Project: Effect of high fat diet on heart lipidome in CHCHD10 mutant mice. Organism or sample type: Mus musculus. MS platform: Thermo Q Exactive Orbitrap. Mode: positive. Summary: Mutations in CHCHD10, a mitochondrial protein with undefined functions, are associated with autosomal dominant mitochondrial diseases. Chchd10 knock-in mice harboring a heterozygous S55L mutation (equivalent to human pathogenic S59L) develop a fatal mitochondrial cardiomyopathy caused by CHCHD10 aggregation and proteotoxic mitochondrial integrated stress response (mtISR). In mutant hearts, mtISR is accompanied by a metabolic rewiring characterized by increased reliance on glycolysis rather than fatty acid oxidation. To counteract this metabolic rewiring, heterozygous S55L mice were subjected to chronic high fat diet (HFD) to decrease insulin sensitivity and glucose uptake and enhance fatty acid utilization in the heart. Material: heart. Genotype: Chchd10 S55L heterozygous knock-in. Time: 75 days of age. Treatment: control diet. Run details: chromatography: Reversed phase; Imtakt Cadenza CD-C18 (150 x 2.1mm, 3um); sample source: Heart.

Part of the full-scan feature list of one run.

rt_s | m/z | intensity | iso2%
5 | 281.196 | 8.1e6 | -
112 | 357.249 | 1.1e7 | 2
113 | 357.212 | 8.2e6 | 3
114 | 296.065 | 9.5e6 | 7
120 | 307.043 | 6.4e7 | 7
120 | 263.146 | 1.8e7 | 1
120 | 291.069 | 1.1e7 | -
120 | 269.087 | 8.1e6 | 1
197 | 436.316 | 1.9e7 | 4
198 | 376.258 | 1.6e8 | 3
198 | 477.379 | 1.1e8 | 5
198 | 393.285 | 9.1e7 | 3
198 | 463.363 | 3.2e7 | 5
266 | 361.273 | 1.2e7 | 3
266 | 621.302 | 8.9e6 | 8
299 | 494.323 | 1.1e7 | 5
300 | 568.338 | 1.2e8 | 7
300 | 590.320 | 7.2e6 | 8
303 | 398.325 | 7.5e6 | 4
312 | 448.341 | 1.1e7 | 4
313 | 544.338 | 2.3e8 | 6
313 | 566.320 | 1.9e7 | -
315 | 526.291 | 5.9e7 | 6
315 | 582.294 | 8.7e6 | 11
316 | 494.323 | 1.9e7 | 5
317 | 442.351 | 2.1e7 | 5
319 | 424.341 | 2.2e7 | 5
322 | 520.338 | 7.4e8 | 6
322 | 542.320 | 4.1e7 | -
322 | 1039.668 | 3.1e7 | 22
322 | 786.598 | 1.7e7 | -
322 | 558.294 | 1.7e7 | 10
322 | 1061.650 | 7.2e6 | -
324 | 570.354 | 2.1e7 | 7
326 | 502.291 | 3.6e7 | 5
331 | 282.278 | 9.2e6 | -
333 | 520.338 | 5.1e8 | 5
333 | 542.320 | 5.8e7 | -
333 | 478.291 | 3.3e7 | 4
333 | 1039.669 | 7.5e6 | 16
341 | 546.354 | 8.1e7 | 6
342 | 570.354 | 4.3e7 | 7
342 | 562.349 | 1.8e7 | 6
347 | 424.341 | 8.0e6 | 4
352 | 400.341 | 3.9e7 | 3
353 | 528.307 | 1.3e7 | 5
357 | 496.339 | 6.2e7 | 4
360 | 572.370 | 9.9e6 | 6
361 | 426.357 | 8.5e7 | 4
365 | 544.336 | 4.0e7 | -
365 | 529.398 | 2.1e7 | -
365 | 560.310 | 1.3e7 | 11
366 | 522.354 | 5.3e8 | 5
366 | 1043.701 | 1.5e7 | 19
368 | 1017.685 | 4.6e7 | 21
368 | 1039.667 | 1.4e7 | 20
370 | 496.339 | 1.3e9 | 5
371 | 991.669 | 9.6e7 | 18
371 | 518.321 | 6.0e7 | 4
371 | 1013.651 | 2.5e7 | 21
372 | 534.294 | 2.0e7 | 7
375 | 1024.729 | 1.6e7 | 19
378 | 529.398 | 4.8e8 | 5
378 | 551.380 | 3.4e7 | 5
378 | 528.392 | 3.1e7 | -
378 | 1050.745 | 1.5e7 | 17
378 | 1057.788 | 1.2e7 | 17
378 | 567.354 | 1.1e7 | 10
379 | 548.370 | 1.3e7 | 21
380 | 544.336 | 2.2e7 | 4
381 | 560.310 | 7.6e6 | -
382 | 454.292 | 5.2e7 | 4
383 | 476.274 | 8.7e6 | 3
388 | 564.365 | 9.7e6 | 6
390 | 487.351 | 7.1e7 | 4
390 | 509.333 | 1.1e7 | 4
393 | 480.308 | 4.9e7 | 4
393 | 548.370 | 1.4e7 | -
395 | 480.344 | 7.7e7 | 4
396 | 583.323 | 2.9e7 | 6
396 | 601.333 | 1.9e7 | 7
396 | 623.315 | 9.8e6 | 6
401 | 654.330 | 5.1e7 | 8
401 | 637.304 | 4.1e7 | 8
401 | 682.362 | 1.9e7 | 10
401 | 738.424 | 7.7e6 | 11
406 | 482.360 | 1.1e7 | 4
407 | 510.355 | 2.8e7 | 5
414 | 438.297 | 2.0e7 | 4
420 | 428.373 | 1.0e7 | 4
424 | 454.389 | 1.5e7 | 5
424 | 464.313 | 1.0e7 | 4
427 | 298.346 | 7.3e6 | 2
430 | 524.371 | 2.7e7 | 5
446 | 546.352 | 8.3e7 | -
446 | 562.325 | 2.4e7 | 9
448 | 524.370 | 2.2e9 | 5
448 | 1047.732 | 2.2e8 | 20
449 | 1069.714 | 4.4e7 | 22
453 | 550.385 | 3.3e7 | 6
453 | 547.355 | 2.6e7 | 3
467 | 482.323 | 1.9e8 | 4
467 | 963.639 | 2.9e7 | 16
467 | 504.305 | 2.6e7 | 4
467 | 985.620 | 1.0e7 | 15
497 | 538.386 | 2.4e7 | 6
499 | 408.308 | 7.4e6 | 3
502 | 885.367 | 1.4e7 | 18
502 | 902.393 | 1.2e7 | 18
509 | 466.329 | 8.0e6 | 4
525 | 408.308 | 7.4e6 | 4
549 | 552.402 | 2.4e7 | 6
746 | 338.341 | 7.9e7 | 3
746 | 675.675 | 3.6e7 | 12
818 | 854.567 | 2.4e7 | 16
823 | 804.552 | 1.3e7 | -
849 | 701.557 | 2.6e7 | 11
849 | 754.536 | 1.0e7 | 11
852 | 830.567 | 5.3e8 | 16
852 | 852.548 | 4.4e7 | 16
852 | 868.522 | 1.1e7 | 22
862 | 876.557 | 1.9e7 | 15
862 | 599.502 | 1.9e7 | 11
862 | 881.512 | 1.2e7 | 16
862 | 859.530 | 9.2e6 | 19
863 | 780.552 | 4.9e7 | -
867 | 782.562 | 8.7e6 | 11
870 | 902.573 | 1.9e7 | 18
870 | 625.518 | 1.4e7 | 12
870 | 907.528 | 1.1e7 | 17
870 | 885.546 | 7.6e6 | 16
873 | 762.505 | 1.3e7 | 13
873 | 804.551 | 8.1e6 | -
874 | 730.536 | 5.2e7 | 12
888 | 856.582 | 1.7e7 | 18
889 | 756.552 | 1.7e8 | 12
889 | 778.534 | 9.2e6 | -
893 | 806.567 | 6.6e8 | 14
894 | 828.548 | 4.2e7 | -
894 | 844.523 | 1.0e7 | 21
895 | 878.572 | 7.2e6 | -
901 | 832.582 | 4.5e7 | 15
902 | 780.552 | 7.2e7 | -
903 | 788.521 | 5.2e7 | 14
903 | 810.501 | 1.1e7 | 14
908 | 689.558 | 1.4e7 | 10
914 | 738.506 | 1.1e7 | 13
918 | 804.549 | 6.8e7 | -
918 | 820.523 | 1.6e7 | 26
918 | 856.583 | 8.5e6 | -
919 | 782.568 | 1.6e9 | 14
919 | 570.546 | 1.6e7 | 8
919 | 847.602 | 9.5e6 | 13
926 | 768.553 | 7.3e6 | 14
929 | 575.503 | 1.6e7 | 8
929 | 764.543 | 9.7e6 | 13
931 | 719.569 | 1.1e7 | 11
933 | 531.407 | 1.3e7 | 6
942 | 714.506 | 1.0e7 | 12
944 | 764.521 | 2.7e7 | 14
944 | 858.599 | 2.7e7 | 17
944 | 755.555 | 2.7e7 | -
946 | 756.554 | 9.0e7 | 12
947 | 339.289 | 9.2e6 | -
951 | 744.553 | 2.8e7 | 11
951 | 854.565 | 1.3e7 | -
954 | 830.560 | 1.4e7 | -
956 | 844.524 | 1.2e7 | 29
959 | 806.568 | 2.1e9 | 22
959 | 828.549 | 5.4e7 | -
961 | 570.547 | 2.9e7 | 10
961 | 759.587 | 1.7e7 | 13
964 | 770.568 | 1.6e7 | 14
966 | 832.583 | 3.0e8 | 15
968 | 740.521 | 4.8e7 | 12
968 | 928.590 | 9.9e6 | 34
974 | 772.527 | 2.5e7 | 15
980 | 706.537 | 1.2e8 | 11
980 | 725.555 | 4.8e7 | 11
983 | 703.574 | 9.1e8 | 11
985 | 858.599 | 1.7e7 | 21
987 | 858.525 | 1.5e7 | 19
988 | 836.542 | 2.2e8 | 16
989 | 738.646 | 2.4e8 | 11
990 | 732.553 | 4.2e8 | 12
990 | 737.640 | 1.0e7 | -
991 | 577.518 | 8.4e6 | 5
993 | 804.550 | 2.5e7 | -
995 | 782.568 | 3.2e9 | 13
997 | 782.471 | 7.7e6 | -
999 | 782.627 | 1.2e7 | -
1001 | 904.589 | 4.6e8 | 16
1001 | 627.534 | 4.2e8 | 11
1001 | 887.563 | 2.2e8 | 16
1001 | 909.544 | 1.1e7 | 17
1001 | 603.534 | 7.6e6 | 10
1002 | 808.583 | 1.2e9 | 15
1002 | 729.589 | 8.3e7 | 12
1003 | 930.604 | 8.0e6 | -
1004 | 623.503 | 1.2e7 | -
1004 | 820.583 | 7.9e6 | -
1005 | 764.521 | 6.8e8 | 14
1006 | 834.599 | 5.8e7 | 16
1009 | 748.526 | 8.9e6 | -
1010 | 790.537 | 4.8e8 | 14
1014 | 790.573 | 2.8e8 | 15
1014 | 780.551 | 2.2e7 | -
1016 | 758.568 | 6.0e9 | 12
1018 | 758.513 | 3.0e7 | 16
1018 | 758.456 | 7.3e6 | -
1020 | 603.534 | 6.1e7 | 11
1020 | 812.542 | 6.1e7 | 16
1020 | 880.590 | 4.4e7 | 22
1020 | 863.563 | 2.7e7 | 17
1022 | 577.518 | 1.0e8 | 10
1022 | 766.558 | 5.2e7 | 15
1022 | 749.533 | 2.0e7 | 13
1024 | 784.583 | 3.3e9 | 14
1024 | 816.588 | 3.1e7 | -
1025 | 820.583 | 3.2e7 | -
1025 | 838.557 | 2.1e7 | 13
1027 | 784.659 | 1.7e7 | -
1027 | 784.644 | 1.2e7 | -
1027 | 816.552 | 7.9e6 | 19
1028 | 806.565 | 2.9e7 | -
1034 | 705.589 | 8.3e7 | 12
1034 | 796.582 | 1.4e7 | 16
1035 | 690.506 | 1.2e7 | 16
1036 | 740.522 | 4.2e8 | 11
1036 | 792.588 | 3.3e8 | 15
1036 | 834.599 | 1.4e8 | 16
1036 | 762.504 | 1.0e7 | -
1036 | 599.503 | 8.4e6 | 10
1037 | 860.615 | 1.4e7 | 19
1038 | 788.543 | 5.3e7 | -
1040 | 818.604 | 5.8e7 | 14
1041 | 808.583 | 8.1e8 | -
1041 | 720.553 | 3.2e7 | 12
1042 | 766.537 | 4.4e8 | 12
1042 | 930.605 | 1.1e7 | 22
1044 | 753.612 | 4.0e8 | 11
1044 | 752.606 | 2.6e7 | -
1045 | 717.589 | 2.4e7 | 12
1047 | 906.605 | 1.1e8 | 16
1047 | 629.549 | 1.0e8 | 12
1047 | 889.579 | 5.0e7 | 16
1047 | 792.553 | 1.9e7 | -
1049 | 766.573 | 4.4e8 | 13
1049 | 810.597 | 3.6e8 | 14
1049 | 716.556 | 7.2e6 | 9
1050 | 746.569 | 7.0e7 | 12
1053 | 796.583 | 1.8e8 | 13
1055 | 738.504 | 9.1e6 | -
1055 | 774.590 | 8.7e6 | -
1057 | 716.522 | 5.0e8 | 11
1057 | 822.599 | 2.4e7 | 15
1057 | 575.504 | 1.4e7 | -
1057 | 692.558 | 1.2e7 | 10
1059 | 743.604 | 1.3e7 | 13
1059 | 770.509 | 1.3e7 | -
1060 | 748.527 | 9.5e8 | 13
1061 | 742.538 | 3.9e8 | 12
1061 | 838.558 | 5.7e7 | 17
1061 | 778.536 | 3.8e7 | 15
1061 | 601.519 | 8.4e6 | -
1065 | 814.558 | 2.7e7 | 13
1065 | 920.599 | 8.3e6 | 21
1066 | 774.542 | 4.1e8 | 14
1066 | 718.574 | 1.4e7 | -
1067 | 768.589 | 2.4e8 | 13
1067 | 796.526 | 9.0e6 | 17
1068 | 742.573 | 1.7e8 | -
1069 | 794.604 | 2.1e8 | 13
1071 | 772.584 | 4.8e8 | 12
1071 | 798.599 | 4.5e7 | 14
1072 | 820.620 | 1.3e7 | -
1073 | 810.600 | 3.4e8 | 14
1073 | 860.615 | 4.2e7 | -
1073 | 915.597 | 7.9e6 | -
1074 | 932.622 | 1.8e7 | 18
1074 | 655.565 | 1.3e7 | 11
1076 | 834.600 | 3.6e9 | 17
1076 | 629.550 | 7.1e7 | 11
1076 | 889.579 | 3.3e7 | 16
1076 | 856.581 | 2.1e7 | 19
1076 | 862.626 | 7.7e6 | -
1078 | 766.537 | 2.2e8 | -
1078 | 906.605 | 6.9e7 | 16
1079 | 924.597 | 7.3e6 | -
1081 | 776.557 | 4.6e7 | 13
1082 | 792.553 | 1.4e8 | 14
1082 | 711.565 | 8.7e7 | 9
1082 | 550.628 | 8.2e6 | 11
1083 | 818.604 | 2.2e7 | -
1086 | 744.589 | 1.0e8 | 12
1086 | 768.549 | 4.1e7 | 11
1087 | 792.589 | 1.9e8 | -
1087 | 746.509 | 7.7e6 | -
1088 | 754.537 | 3.4e7 | -
1088 | 770.604 | 3.0e7 | -
1089 | 724.527 | 3.1e8 | 11
1090 | 822.599 | 1.8e7 | 24
1090 | 756.550 | 1.6e7 | -
1091 | 734.569 | 2.1e9 | 12
1091 | 840.573 | 3.6e7 | 17
1091 | 896.599 | 7.2e6 | 18
1092 | 750.542 | 2.3e8 | 15
1094 | 798.599 | 3.9e7 | 14
1095 | 760.528 | 1.5e7 | -
1096 | 605.550 | 3.3e7 | 10
1096 | 782.566 | 2.2e7 | -
1096 | 882.606 | 2.0e7 | 16
1096 | 865.578 | 1.3e7 | 20
1097 | 760.584 | 4.8e9 | 13
1097 | 731.605 | 2.0e8 | 11
1097 | 513.537 | 6.7e7 | 7
1097 | 531.547 | 4.2e7 | 10
1099 | 821.623 | 1.1e7 | -
1099 | 761.529 | 8.3e6 | -
1103 | 810.599 | 4.6e9 | 15
1103 | 832.580 | 2.2e7 | -
1105 | 820.619 | 1.8e7 | -
1105 | 810.497 | 1.1e7 | -
1106 | 836.614 | 4.5e8 | 15
1106 | 794.604 | 5.2e7 | -
1107 | 730.538 | 2.0e7 | 15
1108 | 700.527 | 5.3e7 | 12
1108 | 768.553 | 3.6e7 | 14
1108 | 818.568 | 2.8e7 | 20
1110 | 792.553 | 2.2e9 | 14
1110 | 757.621 | 1.8e8 | 11
1110 | 752.558 | 4.7e7 | 16
1110 | 651.534 | 3.0e7 | 11
1110 | 814.534 | 1.5e7 | 18
1110 | 762.543 | 1.4e7 | 19
1110 | 770.604 | 1.0e7 | -
1110 | 783.637 | 7.5e6 | -
1111 | 778.574 | 1.3e7 | 15
1112 | 792.491 | 8.4e6 | -
1113 | 814.621 | 3.7e7 | -
1113 | 726.543 | 3.2e7 | 14
1113 | 790.558 | 3.0e7 | -
1115 | 818.606 | 9.6e6 | -
1117 | 786.660 | 4.2e7 | -
1119 | 786.600 | 9.1e9 | 14
1122 | 809.583 | 1.6e7 | -
1123 | 848.616 | 2.9e7 | 21
1126 | 750.542 | 2.1e8 | 13
1126 | 808.580 | 3.4e7 | -
1126 | 780.551 | 8.6e6 | -
1127 | 692.521 | 8.3e6 | -
1128 | 776.558 | 4.6e7 | -
1129 | 824.615 | 2.2e7 | 17
1130 | 718.537 | 2.3e8 | 10
1130 | 862.630 | 1.5e8 | 16
1130 | 577.520 | 7.3e6 | -
1134 | 768.553 | 2.2e9 | 13
1134 | 796.620 | 7.4e7 | 13
1134 | 627.534 | 3.4e7 | 13
1134 | 820.620 | 2.2e7 | -
1134 | 790.531 | 1.5e7 | -
1134 | 822.633 | 1.2e7 | -
1135 | 836.615 | 1.1e9 | 18
1135 | 733.621 | 1.8e7 | 13
1136 | 794.568 | 1.2e8 | 15
1136 | 768.496 | 7.6e6 | -
1138 | 718.574 | 5.5e7 | -
1138 | 748.584 | 2.1e7 | 13
1139 | 812.615 | 2.7e9 | 15
1142 | 812.553 | 1.1e7 | 27
1143 | 774.600 | 2.6e8 | 14
1143 | 744.588 | 1.5e8 | -
1143 | 794.605 | 2.4e7 | -
1144 | 745.621 | 5.7e7 | 10
1145 | 824.614 | 1.6e8 | 16
1146 | 770.605 | 1.1e7 | -
1147 | 850.630 | 1.1e7 | 17
1149 | 744.553 | 1.6e9 | 12
1149 | 766.535 | 1.9e7 | -
1150 | 603.535 | 4.0e7 | 11
1150 | 520.509 | 3.9e7 | 8
1150 | 538.519 | 2.6e7 | 6
1152 | 776.558 | 4.3e8 | 15
1152 | 720.589 | 1.7e8 | 11
1152 | 806.568 | 3.9e7 | 20
1153 | 746.604 | 2.3e8 | 12
1153 | 752.557 | 1.5e8 | -
1153 | 771.637 | 4.3e7 | 11
1153 | 582.509 | 7.6e6 | 10
1157 | 796.620 | 4.4e7 | 14
1157 | 822.635 | 1.3e7 | -
1157 | 773.621 | 1.0e7 | -
1158 | 608.525 | 1.3e7 | 9
1159 | 822.595 | 8.5e6 | -
1160 | 838.630 | 7.0e8 | 16
1160 | 800.615 | 6.4e8 | 15
1160 | 610.184 | 3.1e7 | 39
1160 | 564.534 | 1.0e7 | 10
1160 | 546.524 | 1.0e7 | 11
1161 | 862.630 | 9.2e7 | -
